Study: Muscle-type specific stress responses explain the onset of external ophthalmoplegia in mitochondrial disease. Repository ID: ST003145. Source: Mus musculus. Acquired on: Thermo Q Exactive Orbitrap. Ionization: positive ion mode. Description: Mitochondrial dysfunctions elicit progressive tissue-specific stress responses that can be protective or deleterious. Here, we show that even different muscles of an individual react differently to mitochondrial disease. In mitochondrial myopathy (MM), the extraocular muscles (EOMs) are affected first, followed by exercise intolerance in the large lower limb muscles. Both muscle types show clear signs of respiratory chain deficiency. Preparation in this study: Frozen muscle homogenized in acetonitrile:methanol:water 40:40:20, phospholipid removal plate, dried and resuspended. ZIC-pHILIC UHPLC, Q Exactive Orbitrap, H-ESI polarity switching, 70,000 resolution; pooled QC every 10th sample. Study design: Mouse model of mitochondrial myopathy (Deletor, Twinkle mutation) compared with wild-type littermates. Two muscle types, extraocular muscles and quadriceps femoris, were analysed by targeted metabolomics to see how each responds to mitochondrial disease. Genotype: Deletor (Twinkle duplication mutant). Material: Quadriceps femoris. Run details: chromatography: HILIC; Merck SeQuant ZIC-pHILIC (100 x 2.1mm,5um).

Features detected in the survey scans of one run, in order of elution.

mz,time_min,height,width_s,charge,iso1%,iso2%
281.153,7.98,1.8e5,13,-,-,-
211.119,7.98,1.8e5,22,-,-,-
222.097,7.98,1.6e5,20,-,-,-
262.856,7.98,1.4e5,41,-,-,-
55.055,8.00,3.1e5,5,-,-,-
143.082,8.00,3.1e5,13,-,-,-
176.866,8.02,1.5e5,23,-,-,-
119.083,8.04,5.3e5,5,-,-,-
147.047,8.04,4.0e5,13,-,-,-
96.081,8.04,3.4e5,12,-,-,-
94.926,8.04,1.4e5,15,-,-,-
265.024,8.04,1.3e5,8,-,-,-
73.084,8.06,1.8e6,12,-,-,-
162.900,8.06,1.5e6,56,-,-,-
249.965,8.06,4.9e5,11,-,-,-
297.156,8.06,2.3e5,22,-,-,-
176.883,8.06,2.0e5,7,-,-,-
196.081,8.06,1.6e5,12,-,-,-
229.173,8.06,1.4e5,13,-,-,-
188.103,8.06,1.3e5,15,-,-,-
194.085,8.08,2.5e6,21,-,-,-
198.124,8.08,9.4e5,11,1,13,-
233.991,8.08,6.4e5,12,-,-,-
164.074,8.08,6.2e5,12,-,-,-
193.998,8.08,4.4e5,11,-,-,-
356.218,8.08,3.0e5,9,-,-,-
134.081,8.08,2.8e5,15,-,-,-
214.099,8.08,2.5e5,16,-,-,-
140.878,8.08,2.3e5,25,-,-,-
188.092,8.08,2.3e5,12,-,-,-
218.175,8.08,1.9e5,27,-,-,-
178.024,8.08,1.9e5,8,-,-,-
196.097,8.08,1.8e5,9,-,-,-
320.988,8.08,1.7e5,8,-,-,-
80.050,8.08,1.6e5,12,-,-,-
331.910,8.08,1.4e5,13,-,-,-
325.091,8.08,1.3e5,8,-,-,-
78.956,8.10,2.7e6,12,-,-,-
118.092,8.10,6.7e5,9,-,-,-
206.102,8.10,6.7e5,12,-,-,-
159.113,8.10,5.2e5,14,-,-,-
55.055,8.10,5.1e5,7,-,-,-
288.203,8.10,2.1e5,18,-,-,-
212.085,8.10,2.0e5,26,-,-,-
212.104,8.10,1.8e5,14,-,-,-
261.145,8.10,1.7e5,27,-,-,-
218.017,8.10,1.7e5,13,-,-,-
156.042,8.10,1.5e5,13,-,-,-
146.118,8.10,1.4e5,16,-,-,-
262.069,8.12,1.5e6,11,1,10,11
118.090,8.12,1.1e6,12,-,-,-
102.091,8.12,1.1e6,16,1,6,-
176.128,8.12,8.8e5,22,-,-,-
84.081,8.12,5.6e5,5,-,-,-
118.080,8.12,5.2e5,9,-,-,-
118.120,8.12,4.4e5,5,-,-,-
86.060,8.12,3.8e5,20,-,-,-
118.051,8.12,3.0e5,12,-,-,-
72.082,8.12,2.9e5,8,-,-,-
329.174,8.12,2.3e5,12,-,-,-
70.065,8.12,2.1e5,20,-,-,-
251.963,8.12,1.7e5,13,-,-,-
306.191,8.12,1.7e5,14,-,-,-
73.078,8.12,1.7e5,8,-,-,-
293.954,8.12,1.4e5,15,-,-,-
204.098,8.12,1.3e5,15,-,-,-
210.089,8.12,1.3e5,11,-,-,-
72.097,8.12,1.3e5,11,-,-,-
214.091,8.14,1.2e6,25,1,8,-
244.129,8.14,1.0e6,19,1,14,-
184.064,8.14,6.5e5,11,-,-,-
222.020,8.14,1.6e5,9,-,-,-
247.129,8.14,1.4e5,11,-,-,-
300.025,8.14,1.3e5,13,-,-,-
352.171,8.16,1.9e5,12,-,-,-
343.163,8.16,1.5e5,8,-,-,-
152.057,8.16,1.2e5,12,-,-,-
137.046,8.18,1.4e6,5,-,-,-
84.081,8.18,4.7e5,6,-,-,-
252.049,8.18,4.6e5,12,-,-,-
269.088,8.18,3.5e5,6,-,-,-
233.132,8.18,2.3e5,12,-,-,-
147.077,8.18,2.1e5,14,-,-,-
218.211,8.18,1.6e5,13,-,-,-
252.119,8.18,1.6e5,8,-,-,-
379.136,8.18,1.5e5,15,-,-,-
203.103,8.20,7.9e5,18,1,11,-
192.123,8.20,3.2e5,12,-,-,-
248.124,8.20,2.3e5,19,-,-,-
311.004,8.20,1.9e5,12,-,-,-
170.048,8.20,1.3e5,12,-,-,-
138.920,8.22,1.0e6,25,-,-,-
235.093,8.22,6.8e5,11,-,-,-
103.050,8.22,5.2e5,11,-,-,-
330.202,8.22,3.8e5,16,1,17,-
207.098,8.22,1.9e5,14,-,-,-
219.134,8.22,1.6e5,12,-,-,-
98.926,8.22,1.4e5,7,-,-,-
378.133,8.23,9.8e5,15,-,-,-
216.123,8.23,4.5e5,12,-,-,-
94.926,8.23,1.8e5,12,-,-,-
416.089,8.25,2.4e5,12,-,-,-
166.073,8.27,3.1e5,14,-,-,-
59.061,8.31,1.1e6,14,-,-,-
86.909,8.31,2.3e5,57,-,-,-
215.139,8.33,7.2e5,12,1,12,-
460.770,8.33,2.9e5,34,-,-,-
213.099,8.35,2.1e6,39,-,-,-
298.814,8.35,1.8e6,40,-,-,-
293.063,8.35,5.5e5,8,-,-,-
360.814,8.35,4.1e5,33,-,-,-
398.770,8.37,3.5e5,36,-,-,-
356.778,8.37,1.7e5,10,-,-,-
203.139,8.37,1.6e5,17,-,-,-
362.812,8.37,1.6e5,20,-,-,-
272.134,8.37,1.6e5,9,-,-,-
223.116,8.37,1.2e5,9,-,-,-
354.780,8.39,3.5e5,35,-,-,-
150.078,8.39,2.4e5,10,-,-,-
94.926,8.39,2.3e5,12,-,-,-
156.102,8.39,2.2e5,12,-,-,-
403.182,8.39,2.1e5,10,-,-,-
114.091,8.39,1.6e5,21,-,-,-
126.103,8.39,1.3e5,10,-,-,-
301.971,8.39,1.2e5,10,-,-,-
131.082,8.41,1.0e6,9,-,-,-
171.090,8.41,2.3e5,10,-,-,-
134.118,8.45,9.1e5,13,-,-,-
140.038,8.45,2.4e5,10,-,-,-
64.016,8.45,2.3e5,16,-,-,-
214.082,8.45,1.6e5,12,-,-,-
180.872,8.47,2.9e6,36,-,-,-
216.868,8.47,2.7e6,43,-,-,-
247.949,8.47,2.7e6,10,-,-,-
161.100,8.47,2.3e6,10,-,-,-
299.172,8.47,1.9e6,9,1,15,-
172.170,8.47,1.8e6,26,-,-,-
231.170,8.47,1.4e6,9,1,13,-
282.147,8.47,1.1e6,8,-,-,-
203.223,8.47,1.0e6,12,-,-,-
191.982,8.47,1.0e6,9,-,-,-
194.118,8.47,1.0e6,26,-,-,-
171.149,8.47,8.6e5,98,-,-,-
222.113,8.47,8.5e5,72,-,-,-
241.129,8.47,8.1e5,13,-,-,-
327.158,8.47,6.5e5,13,-,-,-
218.866,8.47,6.2e5,30,-,-,-
260.858,8.47,6.0e5,48,-,-,-
300.812,8.47,5.6e5,37,-,-,-
285.156,8.47,5.2e5,6,-,-,-
217.107,8.47,4.9e5,6,-,-,-
231.975,8.47,4.9e5,8,-,-,-
163.133,8.47,4.2e5,24,-,-,-
283.123,8.47,4.1e5,10,-,-,-
116.059,8.47,4.0e5,12,-,-,-
222.824,8.47,4.0e5,21,-,-,-
115.050,8.47,3.8e5,19,-,-,-
234.134,8.47,3.7e5,6,-,-,-
243.981,8.47,3.3e5,27,-,-,-
140.878,8.47,2.9e5,14,-,-,-
212.852,8.47,2.9e5,21,-,-,-
212.103,8.47,2.8e5,10,-,-,-
178.865,8.47,2.8e5,10,-,-,-
240.874,8.47,2.7e5,15,-,-,-
287.135,8.47,2.5e5,12,-,-,-
174.896,8.47,2.5e5,5,-,-,-
246.004,8.47,2.4e5,10,-,-,-
198.923,8.47,2.3e5,20,-,-,-
164.074,8.47,2.1e5,8,-,-,-
457.112,8.47,1.9e5,15,-,-,-
306.264,8.47,1.8e5,12,-,-,-
224.821,8.47,1.6e5,34,-,-,-
279.159,8.47,1.5e5,8,-,-,-
101.071,8.47,1.4e5,13,-,-,-
147.047,8.47,1.4e5,10,-,-,-
116.074,8.49,2.4e6,10,-,-,-
116.037,8.49,1.1e6,13,-,-,-
157.097,8.49,7.8e5,13,-,-,-
249.947,8.49,6.2e5,10,-,-,-
116.063,8.49,5.5e5,13,-,-,-
786.164,8.49,4.9e5,10,-,-,-
331.893,8.49,3.0e5,8,-,-,-
345.002,8.49,1.6e5,5,-,-,-
231.134,8.51,1.4e6,10,1,11,-
291.939,8.51,1.2e6,10,-,-,-
329.895,8.51,6.0e5,12,-,-,-
385.861,8.51,3.3e5,13,-,-,-
227.079,8.51,2.9e5,14,-,-,-
293.937,8.51,2.6e5,10,-,-,-
491.851,8.51,2.1e5,10,-,-,-
348.070,8.51,2.0e5,7,-,-,-
824.118,8.51,1.8e5,8,-,-,-
422.814,8.51,1.5e5,17,-,-,-
204.123,8.53,1.9e6,7,-,-,-
391.895,8.53,3.5e5,12,-,-,-
429.851,8.53,3.1e5,9,-,-,-
154.027,8.55,3.3e5,12,-,-,-
787.166,8.55,2.7e5,8,-,-,-
189.123,8.56,2.5e6,12,-,-,-
116.076,8.56,2.2e6,10,-,-,-
116.077,8.56,1.9e6,3,-,-,-
305.093,8.56,1.3e6,12,1,12,9
116.064,8.56,1.2e6,12,-,-,-
176.882,8.56,6.7e5,33,-,-,-
133.061,8.56,6.5e5,16,-,-,-
116.079,8.56,6.3e5,9,-,-,-
591.807,8.56,2.9e5,12,-,-,-
268.135,8.56,1.5e5,8,-,-,-
94.954,8.56,1.4e5,28,-,-,-
150.113,8.58,5.1e5,9,-,-,-
208.064,8.58,4.3e5,9,-,-,-
134.081,8.58,3.6e5,14,-,-,-
315.791,8.58,2.7e5,27,-,-,-
208.133,8.58,1.5e5,17,-,-,-
229.165,8.60,6.5e5,27,-,-,-
191.032,8.60,2.5e5,9,-,-,-
176.812,8.60,2.4e5,26,-,-,-
288.007,8.60,1.8e5,23,-,-,-
622.726,8.60,1.7e5,29,-,-,-
198.089,8.62,8.5e5,12,-,-,-
514.700,8.62,5.7e5,19,-,-,-
176.814,8.62,2.1e5,19,-,-,-
329.218,8.62,2.0e5,9,-,-,-
105.074,8.62,1.8e5,14,-,-,-
146.980,8.62,1.7e5,7,-,-,-
560.726,8.62,1.4e5,10,-,-,-
190.144,8.64,1.8e6,10,1,11,-
230.152,8.64,1.2e6,12,-,-,-
132.077,8.64,5.1e5,14,-,-,-
260.161,8.64,3.8e5,12,-,-,-
245.186,8.64,2.7e5,10,-,-,-
144.102,8.64,2.7e5,7,-,-,-
219.134,8.64,2.0e5,10,-,-,-
454.697,8.64,1.9e5,12,-,-,-
374.750,8.64,1.8e5,22,-,-,-
589.113,8.64,1.7e5,8,-,-,-
158.843,8.66,1.7e5,7,-,-,-
229.139,8.68,5.8e5,8,-,-,-
243.109,8.68,4.6e5,12,-,-,-
57.288,8.68,2.3e5,14,-,-,-
209.154,8.68,1.6e5,24,-,-,-
146.081,8.70,1.8e6,10,1,6,-
588.111,8.70,7.8e5,9,-,-,-
322.055,8.70,4.9e5,12,-,-,-
626.066,8.70,3.6e5,9,-,-,-
255.063,8.70,2.7e5,20,-,-,-
86.060,8.70,2.3e5,14,-,-,-
114.091,8.70,1.6e5,6,-,-,-
370.754,8.72,2.1e6,37,-,-,-
220.191,8.72,9.5e5,15,-,-,-
372.752,8.72,8.0e5,40,-,-,-
318.784,8.72,6.0e5,23,-,-,-
148.097,8.72,5.7e5,14,-,-,-
284.099,8.72,4.5e5,12,-,-,-
247.165,8.72,3.8e5,9,-,-,-
377.791,8.72,2.4e5,15,-,-,-
576.700,8.74,9.8e5,31,-,-,-
176.883,8.74,8.1e5,30,-,-,-
313.151,8.74,7.7e5,7,-,-,-
255.145,8.74,6.8e5,8,-,-,-
440.786,8.74,6.7e5,34,-,-,-
255.134,8.74,3.9e5,8,-,-,-
433.861,8.74,3.3e5,6,-,-,-
757.773,8.74,2.5e5,6,-,-,-
152.057,8.74,2.4e5,10,-,-,-
657.817,8.74,2.4e5,6,-,-,-
277.835,8.74,2.3e5,27,-,-,-
183.078,8.74,1.9e5,7,-,-,-
478.742,8.76,1.7e6,26,-,-,-
416.742,8.76,1.4e6,27,-,-,-
538.745,8.76,1.3e6,31,-,-,-
395.905,8.76,1.3e6,10,-,-,-
343.234,8.76,1.2e6,8,1,23,-
495.861,8.76,9.9e5,9,-,-,-
144.066,8.76,8.8e5,7,-,-,-
147.044,8.76,8.0e5,8,-,-,-
123.044,8.76,7.6e5,7,-,-,-
369.213,8.76,5.9e5,9,-,-,-
459.903,8.76,5.5e5,9,-,-,-
232.041,8.76,5.4e5,8,-,-,-
280.828,8.76,4.4e5,13,-,-,-
480.741,8.76,3.8e5,16,-,-,-
279.975,8.76,2.2e5,8,-,-,-
75.100,8.76,2.1e5,22,-,-,-
638.700,8.78,1.8e6,27,-,-,-
457.905,8.78,1.6e6,9,-,-,-
357.949,8.78,7.9e5,10,-,-,-
351.915,8.78,7.6e5,12,-,-,-
172.121,8.78,6.4e5,7,-,-,-
557.862,8.78,5.6e5,12,-,-,-
60.081,8.82,2.1e6,6,-,-,-
82.053,8.82,2.1e6,40,-,-,-
102.091,8.82,9.3e5,14,-,-,-
100.076,8.82,8.9e5,133,-,-,-
103.039,8.82,8.7e5,14,-,-,-
140.918,8.82,8.1e5,17,-,-,-
452.699,8.82,4.9e5,22,-,-,-
278.830,8.84,2.6e6,35,-,-,-
160.120,8.84,1.2e6,13,-,-,-
55.054,8.84,1.1e6,12,-,-,-
61.040,8.84,1.1e6,24,-,-,-
101.060,8.84,9.3e5,13,-,-,-
516.698,8.84,5.5e5,8,-,-,-
338.832,8.86,2.9e6,38,-,-,-
438.788,8.86,2.0e6,29,-,-,-
161.894,8.86,1.2e6,12,-,-,-
178.951,8.86,1.1e6,10,-,-,-
540.743,8.86,8.6e5,27,-,-,-
85.028,8.86,5.3e5,14,-,-,-
160.146,8.87,2.6e6,12,-,-,-
200.068,8.87,2.2e6,14,-,-,-
160.118,8.87,1.5e6,12,-,-,-
58.064,8.87,1.5e6,7,-,-,-
160.154,8.87,1.4e6,10,-,-,-
640.699,8.87,1.1e6,23,-,-,-
162.334,8.87,1.0e6,13,-,-,-
178.880,8.87,9.0e5,12,-,-,-
321.238,8.87,8.6e5,7,-,-,-
204.009,8.87,7.0e5,12,-,-,-
100.112,8.87,3.7e5,14,-,-,-
56.050,8.87,3.1e5,30,-,-,-
198.089,8.89,7.6e5,9,-,-,-
55.055,8.91,2.0e6,9,-,-,-
162.099,8.91,1.9e6,7,-,-,-
161.892,8.91,1.1e6,9,-,-,-
340.830,8.91,9.9e5,35,-,-,-
59.049,8.91,9.1e5,10,-,-,-
238.876,8.91,8.8e5,37,-,-,-
165.120,8.91,8.2e5,14,-,-,-
160.351,8.91,5.7e5,9,-,-,-
160.349,8.93,1.0e6,10,-,-,-
162.332,8.93,8.7e5,13,-,-,-
83.049,8.93,5.0e5,9,-,-,-
162.169,8.95,2.9e6,13,-,-,-
94.932,8.95,8.9e5,7,-,-,-
87.044,8.95,8.4e5,8,-,-,-
306.774,8.97,2.6e6,15,-,-,-
122.081,8.97,3.5e5,10,-,-,-
452.718,8.99,1.3e6,20,-,-,-
240.108,8.99,6.3e5,9,-,-,-
148.043,8.99,5.0e5,6,-,-,-
350.764,9.01,2.4e6,26,-,-,-
308.772,9.01,1.7e6,16,-,-,-
390.718,9.01,1.1e6,23,-,-,-
312.808,9.01,8.2e5,22,-,-,-
512.721,9.01,7.9e5,12,-,-,-
251.020,9.01,7.5e5,9,-,-,-
261.037,9.01,5.6e5,8,-,-,-
414.762,9.01,5.5e5,13,-,-,-
252.805,9.03,2.8e6,24,-,-,-
352.762,9.03,1.8e6,16,-,-,-
450.721,9.03,1.4e6,15,-,-,-
348.134,9.03,9.2e5,14,-,-,-
176.867,9.03,5.9e5,9,-,-,-
586.654,9.03,5.7e5,19,-,-,-
386.741,9.03,5.2e5,16,-,-,-
428.692,9.03,4.5e5,16,-,-,-
488.695,9.03,4.3e5,16,-,-,-
614.675,9.03,4.3e5,7,-,-,-
202.180,9.03,3.7e5,21,-,-,-
243.981,9.03,2.8e5,5,-,-,-
158.154,9.03,2.1e5,17,-,-,-
688.607,9.03,2.1e5,5,-,-,-
213.064,9.05,1.8e6,8,-,-,-
144.102,9.05,6.9e5,9,-,-,-
314.806,9.05,5.8e5,22,-,-,-
70.065,9.05,3.9e5,7,-,-,-
322.970,9.05,3.5e5,8,-,-,-
282.903,9.05,3.3e5,6,-,-,-
277.095,9.05,2.9e5,17,-,-,-
329.005,9.05,1.8e5,6,-,-,-
198.923,9.05,1.8e5,5,-,-,-
328.736,9.07,9.2e5,20,-,-,-
424.697,9.07,8.2e5,20,-,-,-
380.707,9.07,6.3e5,20,-,-,-
388.738,9.07,4.6e5,19,-,-,-
225.131,9.07,3.8e5,21,-,-,-
326.738,9.09,1.9e6,20,-,-,-
247.058,9.09,5.3e5,9,-,-,-
285.014,9.09,3.3e5,9,-,-,-
344.091,9.09,2.6e5,6,-,-,-
387.124,9.09,2.3e5,13,-,-,-
324.741,9.11,2.1e6,20,-,-,-
426.694,9.11,9.0e5,21,-,-,-
341.146,9.11,5.5e5,8,-,-,-
486.697,9.11,4.4e5,17,-,-,-
276.048,9.11,4.2e5,10,-,-,-
239.139,9.11,4.0e5,20,-,-,-
460.674,9.11,3.6e5,13,-,-,-
461.041,9.11,1.4e5,11,-,-,-
382.704,9.13,7.3e5,19,-,-,-
472.606,9.13,2.6e5,11,-,-,-
510.580,9.13,2.6e5,12,-,-,-
342.683,9.13,2.1e5,8,-,-,-
130.086,9.13,2.0e5,13,-,-,-
225.117,9.15,2.9e6,5,2,16,-
224.128,9.15,2.6e6,23,-,-,-
141.582,9.15,2.6e6,5,-,-,-
123.055,9.15,2.4e6,20,-,-,-
82.053,9.15,2.2e6,4,-,-,-
